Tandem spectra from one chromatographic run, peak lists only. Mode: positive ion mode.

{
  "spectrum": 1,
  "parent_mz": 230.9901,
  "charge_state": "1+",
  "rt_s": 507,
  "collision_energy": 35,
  "mass_to_charge": [213.1727, 187.0199, 184.8435, 114.1561, 134.9991, 213.9516, 152.8927, 156.9965, 109.0713, 159.1559, 129.8960, 173.2004, 161.1792, 102.1267, 108.0844, 194.9408],
  "height": [999, 979, 553, 464, 432, 397, 388, 373, 361, 343, 263, 202, 195, 173, 114, 85]
}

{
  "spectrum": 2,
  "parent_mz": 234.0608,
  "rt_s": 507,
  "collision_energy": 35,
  "mass_to_charge": [216.1829, 198.1109, 188.1039, 217.0327, 206.1285, 147.1039, 192.2264, 113.9815, 86.9366, 155.8874, 138.0750, 109.0537, 178.1833, 174.1157, 204.1297, 166.1181, 72.0546, 150.0621, 122.1534, 116.1357, 149.1124, 72.9113],
  "height": [999, 314, 305, 298, 223, 195, 182, 154, 134, 112, 111, 103, 101, 89, 88, 86, 82, 79, 77, 53, 39, 35]
}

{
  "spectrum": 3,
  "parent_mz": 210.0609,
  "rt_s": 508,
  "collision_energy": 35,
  "mass_to_charge": [193.0112, 175.0083],
  "height": [999, 63]
}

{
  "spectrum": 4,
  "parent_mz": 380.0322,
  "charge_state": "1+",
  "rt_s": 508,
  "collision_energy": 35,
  "mass_to_charge": [311.9730],
  "height": [999]
}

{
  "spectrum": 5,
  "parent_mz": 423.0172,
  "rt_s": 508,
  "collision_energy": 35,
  "mass_to_charge": [404.9349, 316.9332, 387.1037, 361.0264, 343.1508, 248.9185, 413.9905, 299.1670],
  "height": [999, 92, 80, 56, 52, 45, 40, 31]
}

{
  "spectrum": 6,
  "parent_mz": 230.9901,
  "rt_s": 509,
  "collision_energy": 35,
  "mass_to_charge": [171.9186, 143.0382, 213.1011, 144.1256, 212.0425, 141.8629, 115.0762, 124.1172, 127.0297, 187.1416, 125.0551, 203.2583, 158.8126],
  "height": [999, 962, 936, 622, 561, 417, 301, 298, 254, 236, 218, 200, 182]
}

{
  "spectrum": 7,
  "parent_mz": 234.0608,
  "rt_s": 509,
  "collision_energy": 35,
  "mass_to_charge": [216.2056, 206.0104, 217.1476, 148.0951, 192.1626, 104.1136, 188.0717, 190.1736, 122.0870, 153.1466, 96.1174, 161.8533, 180.1927, 121.1248, 137.1838, 150.9081, 147.0037, 145.1193, 215.0760, 163.1651, 198.0053, 105.1011, 177.1354, 186.8270, 189.2155, 186.2045, 172.1629, 204.0257],
  "height": [999, 428, 237, 201, 186, 179, 151, 150, 130, 122, 92, 88, 81, 68, 67, 51, 49, 47, 43, 42, 40, 38, 38, 35, 35, 34, 32, 31]
}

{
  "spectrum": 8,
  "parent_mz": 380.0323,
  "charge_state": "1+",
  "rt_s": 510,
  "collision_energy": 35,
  "mass_to_charge": [311.9613],
  "height": [999]
}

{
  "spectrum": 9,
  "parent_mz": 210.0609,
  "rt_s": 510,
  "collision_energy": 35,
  "mass_to_charge": [192.8741, 175.0936],
  "height": [999, 54]
}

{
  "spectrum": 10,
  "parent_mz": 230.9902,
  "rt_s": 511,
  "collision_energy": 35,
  "mass_to_charge": [213.1307, 175.1134, 195.2445, 203.1016, 158.9062, 214.2130, 188.9804, 185.0648, 183.8184, 160.1245, 161.1944, 113.0991, 187.1282],
  "height": [999, 192, 169, 158, 112, 82, 80, 74, 70, 61, 51, 41, 41]
}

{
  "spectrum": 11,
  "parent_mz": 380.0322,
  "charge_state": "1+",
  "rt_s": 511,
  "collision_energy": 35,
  "mass_to_charge": [311.9807],
  "height": [999]
}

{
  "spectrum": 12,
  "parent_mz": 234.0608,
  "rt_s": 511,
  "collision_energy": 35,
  "mass_to_charge": [216.0844, 217.1088, 188.1400, 206.1758, 170.0492, 149.0774, 190.1624, 161.9340, 136.0593, 215.2612, 180.2082, 122.1077, 184.0391, 160.1664, 199.0064, 201.9931, 86.0054, 165.9760, 189.2330, 151.1936, 112.0619, 228.8825, 193.1276],
  "height": [999, 539, 260, 212, 164, 137, 92, 90, 85, 76, 74, 65, 59, 57, 43, 42, 41, 40, 37, 36, 36, 36, 34]
}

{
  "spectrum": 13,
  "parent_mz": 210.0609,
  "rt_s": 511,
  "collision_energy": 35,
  "mass_to_charge": [192.9118, 175.0693],
  "height": [999, 59]
}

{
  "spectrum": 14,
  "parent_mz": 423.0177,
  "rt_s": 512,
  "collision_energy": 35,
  "mass_to_charge": [404.9458, 327.0439, 387.0613, 361.0428, 316.9485, 230.9879, 358.7717, 376.9809, 227.0074],
  "height": [999, 135, 60, 58, 54, 45, 33, 31, 31]
}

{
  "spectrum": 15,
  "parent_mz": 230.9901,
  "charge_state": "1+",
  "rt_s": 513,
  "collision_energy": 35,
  "mass_to_charge": [158.9797, 212.9683, 171.0290, 129.1096, 161.0618, 194.0189, 100.0381, 195.1389, 198.9980, 173.1778, 203.1934, 105.0364],
  "height": [999, 794, 446, 376, 264, 244, 225, 222, 163, 153, 143, 86]
}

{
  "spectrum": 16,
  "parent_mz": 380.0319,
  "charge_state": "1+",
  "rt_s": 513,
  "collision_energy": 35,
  "mass_to_charge": [311.9075],
  "height": [999]
}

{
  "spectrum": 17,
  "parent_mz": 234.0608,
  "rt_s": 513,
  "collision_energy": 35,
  "mass_to_charge": [216.1483, 217.1463, 206.0292, 104.1034, 178.0397, 192.0929, 122.0694, 148.1361, 191.2135, 146.0762, 188.1891, 208.1766, 135.0962, 169.9080, 127.0089],
  "height": [999, 294, 252, 123, 55, 50, 48, 43, 42, 40, 35, 34, 33, 32, 31]
}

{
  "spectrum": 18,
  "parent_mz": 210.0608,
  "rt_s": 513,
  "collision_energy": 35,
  "mass_to_charge": [193.0423, 174.9634],
  "height": [999, 60]
}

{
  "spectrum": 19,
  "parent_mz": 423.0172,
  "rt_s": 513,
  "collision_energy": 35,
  "mass_to_charge": [405.0564, 327.1153, 361.0393, 317.1340, 386.9187, 231.1183, 298.7818, 330.9463],
  "height": [999, 115, 108, 67, 51, 48, 33, 31]
}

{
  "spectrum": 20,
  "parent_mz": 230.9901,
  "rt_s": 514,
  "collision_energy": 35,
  "mass_to_charge": [213.1736, 212.1448, 195.8138, 187.1795, 142.8395, 202.9483, 69.9390, 189.1712, 127.1330, 146.8459, 142.1009],
  "height": [999, 793, 686, 677, 364, 318, 199, 196, 168, 158, 137]
}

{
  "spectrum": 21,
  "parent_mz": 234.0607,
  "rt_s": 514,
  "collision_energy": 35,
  "mass_to_charge": [216.1450, 188.0823, 201.8404, 217.0242, 104.1249, 205.9932, 193.1130, 198.0987, 163.8371, 161.0502, 130.0789, 180.1328, 95.0311, 192.0729, 123.8783, 190.0560, 156.0585, 137.1324, 107.1283, 170.0499],
  "height": [999, 302, 203, 185, 156, 145, 99, 83, 69, 66, 62, 59, 53, 50, 50, 44, 35, 35, 33, 31]
}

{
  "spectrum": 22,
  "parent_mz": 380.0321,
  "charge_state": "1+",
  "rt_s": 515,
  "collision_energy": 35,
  "mass_to_charge": [311.9362],
  "height": [999]
}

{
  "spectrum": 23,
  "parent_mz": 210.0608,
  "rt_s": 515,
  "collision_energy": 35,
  "mass_to_charge": [192.9402, 175.0515],
  "height": [999, 56]
}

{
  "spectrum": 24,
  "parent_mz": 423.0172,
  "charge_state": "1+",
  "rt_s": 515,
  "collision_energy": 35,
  "mass_to_charge": [405.0698, 327.0951, 316.9228, 360.8642, 362.8175, 231.0120, 358.7227, 271.9223, 387.0092, 377.0504, 354.9518],
  "height": [999, 204, 110, 84, 76, 56, 50, 46, 41, 37, 33]
}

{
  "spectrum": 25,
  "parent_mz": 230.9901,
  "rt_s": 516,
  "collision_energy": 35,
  "mass_to_charge": [213.1723, 217.1134, 182.1018, 222.2475, 188.0813, 185.2032, 124.9939, 170.1559, 194.9976, 186.9712, 124.1091, 163.2121, 68.9620, 196.1738, 214.1579],
  "height": [999, 351, 339, 287, 279, 157, 133, 108, 98, 93, 90, 85, 72, 62, 58]
}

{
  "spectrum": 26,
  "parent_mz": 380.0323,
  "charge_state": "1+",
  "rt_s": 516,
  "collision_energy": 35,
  "mass_to_charge": [311.9197],
  "height": [999]
}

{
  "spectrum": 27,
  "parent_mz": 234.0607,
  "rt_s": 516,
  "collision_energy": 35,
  "mass_to_charge": [216.1000, 188.0956, 206.1638, 217.2316, 171.0036, 147.1841, 192.0309, 162.1044, 131.1414, 198.0921, 188.8982, 132.1349, 178.1989, 190.2140, 83.0585],
  "height": [999, 413, 329, 273, 155, 143, 107, 86, 65, 64, 61, 54, 53, 50, 44]
}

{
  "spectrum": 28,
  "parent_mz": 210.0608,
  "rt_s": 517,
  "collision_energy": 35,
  "mass_to_charge": [192.9242, 174.9739],
  "height": [999, 53]
}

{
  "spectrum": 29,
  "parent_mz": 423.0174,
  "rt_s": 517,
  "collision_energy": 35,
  "mass_to_charge": [404.9712, 361.1407, 387.0573, 316.9903, 363.0420, 327.2153, 249.1674, 299.0772],
  "height": [999, 103, 89, 72, 68, 50, 37, 32]
}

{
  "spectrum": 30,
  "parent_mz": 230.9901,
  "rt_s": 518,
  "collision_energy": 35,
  "mass_to_charge": [213.0086, 196.0415, 214.1751, 195.1425, 143.1767, 171.0432, 142.1213, 202.9773, 215.1633, 129.1230, 184.0376, 124.9117],
  "height": [999, 390, 205, 141, 94, 86, 77, 71, 66, 65, 64, 62]
}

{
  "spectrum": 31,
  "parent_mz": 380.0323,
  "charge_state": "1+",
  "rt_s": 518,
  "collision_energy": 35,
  "mass_to_charge": [311.9292],
  "height": [999]
}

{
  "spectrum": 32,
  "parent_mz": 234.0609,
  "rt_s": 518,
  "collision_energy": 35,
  "mass_to_charge": [216.1178, 188.1451, 217.1044, 197.9363, 192.0722, 104.1101, 206.1903, 149.0444, 190.0508, 180.0750, 122.0335, 138.0056, 159.1215, 105.0302, 149.9291, 121.1334, 189.0043, 125.9426, 151.0594, 213.0739],
  "height": [999, 444, 443, 227, 192, 154, 122, 119, 108, 96, 80, 63, 62, 59, 44, 43, 43, 42, 42, 32]
}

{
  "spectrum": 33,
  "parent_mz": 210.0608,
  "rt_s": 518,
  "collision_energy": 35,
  "mass_to_charge": [192.9130, 175.0864],
  "height": [999, 61]
}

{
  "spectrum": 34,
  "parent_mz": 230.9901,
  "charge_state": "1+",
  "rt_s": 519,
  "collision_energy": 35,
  "mass_to_charge": [213.1198, 214.2715, 187.0220, 90.9271, 207.9747, 161.0327, 143.1358, 159.1573, 175.0246],
  "height": [999, 523, 480, 373, 369, 215, 198, 190, 120]
}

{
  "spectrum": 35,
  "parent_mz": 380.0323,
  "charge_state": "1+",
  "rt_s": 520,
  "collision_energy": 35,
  "mass_to_charge": [311.9348],
  "height": [999]
}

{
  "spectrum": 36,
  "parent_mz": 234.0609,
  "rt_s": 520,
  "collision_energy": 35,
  "mass_to_charge": [216.0535, 217.1160, 188.0253, 206.1328, 198.2166, 172.0856, 190.0506, 87.0135, 180.0745, 122.0303, 189.1462, 132.1101, 211.0420, 164.9103, 148.1894, 177.0913, 219.2261],
  "height": [999, 412, 361, 250, 115, 97, 93, 77, 53, 49, 44, 40, 40, 36, 32, 31, 30]
}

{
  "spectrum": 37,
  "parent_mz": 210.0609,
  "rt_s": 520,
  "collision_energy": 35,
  "mass_to_charge": [192.9051, 175.0471],
  "height": [999, 59]
}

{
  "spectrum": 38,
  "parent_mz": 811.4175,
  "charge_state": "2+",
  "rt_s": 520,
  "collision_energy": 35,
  "mass_to_charge": [736.7719, 680.2417, 737.4167, 1165.5405, 680.9886, 666.5071, 722.8585, 788.4952, 1222.5623, 1066.4639, 1164.5300, 793.4417, 1166.4943, 728.0030, 738.0248, 723.4807, 1065.4507, 995.4885, 780.1624, 802.1787, 1221.5054],
  "height": [999, 464, 319, 171, 155, 150, 150, 149, 92, 68, 60, 60, 58, 58, 56, 50, 42, 40, 31, 31, 30]
}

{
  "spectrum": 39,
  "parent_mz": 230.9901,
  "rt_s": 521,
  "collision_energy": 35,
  "mass_to_charge": [213.1489, 185.1502, 194.9503, 188.0731, 142.9693, 121.0557, 198.8719],
  "height": [999, 328, 317, 162, 132, 126, 95]
}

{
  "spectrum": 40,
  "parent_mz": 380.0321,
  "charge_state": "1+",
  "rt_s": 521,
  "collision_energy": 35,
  "mass_to_charge": [311.9038],
  "height": [999]
}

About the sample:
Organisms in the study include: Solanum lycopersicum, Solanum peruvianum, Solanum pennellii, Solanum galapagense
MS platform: LTQ-FT (Thermo Fisher Scientific)
Sample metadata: organism: Solanum pimpinellifolium; tissue: fruit; cultivar: LA1589
Title: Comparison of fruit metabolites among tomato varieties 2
